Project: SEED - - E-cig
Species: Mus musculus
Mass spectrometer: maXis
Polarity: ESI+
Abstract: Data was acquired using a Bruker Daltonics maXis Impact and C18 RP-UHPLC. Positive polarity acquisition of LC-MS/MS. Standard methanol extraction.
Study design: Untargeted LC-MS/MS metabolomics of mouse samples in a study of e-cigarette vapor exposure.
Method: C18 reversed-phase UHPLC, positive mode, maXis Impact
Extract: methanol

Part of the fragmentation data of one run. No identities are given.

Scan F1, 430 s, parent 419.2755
MZ  height
98.9734  11
127.0355  6
131.0010  35
149.0126  24
167.0233  5
293.1305  7
373.9645  4
393.9749  5
419.2765  100

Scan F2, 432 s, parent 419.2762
MZ  height
98.9748  13
112.9896  11
131.0012  100
149.0113  45
151.0068  14
167.0236  11
393.9749  8

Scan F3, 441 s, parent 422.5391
MZ  height
82.9799  9
98.9746  14
112.9907  13
116.9846  8
131.0008  100
132.0064  14
149.0105  55
167.0230  14
312.9455  8
331.9623  8
351.9637  12
353.9545  8
415.9745  14

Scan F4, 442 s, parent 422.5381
MZ  height
112.9916  12
131.0014  100
132.0033  10
149.0105  59
167.0227  19
377.0228  8
393.9753  11
413.9778  12
415.9687  10

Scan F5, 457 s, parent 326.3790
MZ  height
131.0001  5
186.2206  22
326.3783  100

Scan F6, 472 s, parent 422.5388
MZ  height
100.9863  19
131.0017  100
149.0124  54
150.0164  17
318.9903  15
413.9781  14

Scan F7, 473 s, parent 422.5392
MZ  height
131.0003  100
149.0120  83
166.9756  22
351.9591  18
413.9734  19

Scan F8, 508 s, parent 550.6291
MZ  height
223.0630  12
225.0436  6
281.0526  4
285.0065  5
299.0611  7
355.0742  10
550.6288  100

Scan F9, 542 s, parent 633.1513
MZ  height
224.0683  4
225.0492  5
299.0624  7
355.0654  9
356.0684  9
357.0665  10
361.0273  7
633.1501  100

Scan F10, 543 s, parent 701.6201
MZ  height
105.0693  4
131.0846  5
355.3003  10
356.3027  3
367.3006  3
384.3265  100
385.3293  31
386.3336  4
401.3528  51
402.3561  15
665.5991  34
666.6015  16
667.6057  4

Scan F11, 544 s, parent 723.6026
MZ  height
184.0733  2
723.6018  100

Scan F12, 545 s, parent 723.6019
MZ  height
184.0726  14
185.0772  1
720.5532  1
721.5673  1
723.6019  100

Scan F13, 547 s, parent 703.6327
MZ  height
124.9998  1
131.0846  1
184.0723  10
355.3017  1
384.3264  10
385.3295  3
401.3523  6
402.3557  2
665.5977  3
666.5995  2
667.6057  1
703.6325  100

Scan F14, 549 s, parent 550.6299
MZ  height
298.3415  3
550.6288  100

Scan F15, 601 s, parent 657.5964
MZ  height
105.0678  10
117.0661  4
122.0954  3
131.0859  3
145.1008  3
286.2163  3
355.2994  9
358.3103  100
359.3162  24
360.3211  8
375.3345  23
376.3350  5
384.3250  71
385.3295  17
386.3345  4
401.3535  16
402.3543  6
639.5830  20
640.5902  8
641.5947  3

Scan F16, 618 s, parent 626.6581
MZ  height
190.9000  7
191.9006  2
284.8132  2
331.9524  3
393.9703  3
394.9737  3
395.9769  3
413.9805  2
414.9767  4
415.9847  5
475.9914  3
476.9942  4
477.9890  4
478.9876  5
540.0067  6
541.0105  14
542.0057  7
559.0220  5
622.0351  6
623.0325  100
624.0336  66
625.0392  11

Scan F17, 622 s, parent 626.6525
MZ  height
190.8996  4
284.8101  2
289.9498  3
331.9526  3
332.9581  3
393.9741  3
394.9785  4
456.9836  4
476.9901  3
477.9918  8
478.9888  4
540.0062  8
541.0090  11
542.0092  8
558.0135  2
559.0186  8
560.0292  4
622.0287  5
623.0324  100
624.0344  74
625.0350  14

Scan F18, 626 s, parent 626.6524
MZ  height
190.9006  8
284.8125  2
352.9532  2
393.9735  2
394.9687  3
413.9797  3
414.9776  4
415.9716  3
416.9702  3
456.9914  3
475.9950  2
477.0042  3
477.9959  4
478.9895  8
540.0027  4
541.0121  12
542.0093  8
559.0185  5
622.0239  3
623.0339  100
624.0341  73
625.0362  8

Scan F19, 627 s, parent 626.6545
MZ  height
190.9013  12
291.9375  2
331.9500  3
332.9527  3
351.9661  2
393.9716  4
394.9678  4
414.9777  3
456.9887  3
475.9889  4
476.9963  7
477.9888  4
478.9991  7
540.0079  4
541.0100  13
542.0114  7
559.0242  4
560.0192  3
622.0304  4
623.0326  100
624.0358  70
625.0395  8

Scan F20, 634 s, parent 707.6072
MZ  height
184.0733  7
190.9006  2
707.6085  100

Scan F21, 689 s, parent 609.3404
MZ  height
90.9761  4
158.9642  14
607.3214  8
609.3419  100

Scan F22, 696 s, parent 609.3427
MZ  height
135.0034  5
158.9605  11
190.9016  4
607.3280  5
609.3420  100

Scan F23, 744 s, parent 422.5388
MZ  height
98.9746  11
100.9894  4
112.9892  11
131.0007  100
132.0049  4
149.0110  47
164.9817  4
167.0229  8
197.8912  4
207.8747  4
252.9045  4
269.9368  4
291.9344  8
292.9210  4
297.9868  6
331.9462  4
350.0027  3
351.9639  5
373.9613  4
377.0151  4
393.9689  12
413.9830  7
415.9798  4

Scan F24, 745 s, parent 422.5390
MZ  height
58.9632  5
98.9740  8
100.9906  8
112.9896  8
120.9790  5
131.0009  100
132.0043  7
133.0031  7
134.9944  5
149.0118  62
151.0095  4
167.0221  14
219.8759  4
269.9359  5
287.9424  4
289.9453  4
291.9362  7
328.9957  5
331.9519  8
334.9334  4
353.9513  6
393.9709  9
413.9767  5
